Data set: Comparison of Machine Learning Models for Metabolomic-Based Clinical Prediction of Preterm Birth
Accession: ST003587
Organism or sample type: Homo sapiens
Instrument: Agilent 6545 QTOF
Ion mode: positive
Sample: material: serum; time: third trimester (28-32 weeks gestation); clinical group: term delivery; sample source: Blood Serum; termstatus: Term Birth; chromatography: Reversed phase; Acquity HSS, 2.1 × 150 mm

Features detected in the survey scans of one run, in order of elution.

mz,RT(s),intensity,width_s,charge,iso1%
443.333,728,1.1e3,7,-,-
399.307,728,7.2e2,7,-,-
118.123,729,9.7e2,23,-,-
124.087,730,1.3e3,105,-,-
518.342,731,6.7e2,10,-,-
373.210,732,3.0e3,4,1,20
329.247,732,2.7e3,3,1,26
441.201,733,1.7e3,5,-,-
495.568,733,2.1e3,8,1,21
333.276,733,9.1e2,6,-,-
315.271,733,6.4e2,5,-,-
509.380,734,1.4e3,4,1,33
314.268,734,3.9e3,4,-,-
379.137,735,6.8e2,5,-,-
311.150,735,2.2e3,5,1,17
354.173,735,1.8e3,6,1,25
535.396,736,1.2e3,3,1,32
481.349,736,6.3e2,3,-,-
353.180,736,9.3e2,5,-,-
357.238,736,6.8e2,7,-,-
525.349,737,7.7e2,9,2,57
126.967,737,5.7e2,15,-,-
98.962,738,2.6e3,20,-,-
114.956,738,5.8e2,7,-,-
99.969,739,1.4e3,6,-,-
100.956,739,1.2e3,13,-,-
140.995,739,1.1e3,5,-,-
143.959,739,2.9e3,13,-,-
115.964,739,8.8e2,11,-,-
520.580,739,8.6e2,10,1,39
809.500,740,1.2e3,3,1,42
365.160,741,9.6e2,5,-,-
451.301,741,7.5e2,3,-,-
349.210,742,2.2e3,4,1,20
140.068,742,1.6e3,4,-,-
417.198,742,1.1e3,3,-,-
513.352,742,5.7e2,4,-,-
487.337,742,1.1e3,4,-,-
557.379,742,8.2e2,5,1,38
485.322,742,7.3e2,3,-,-
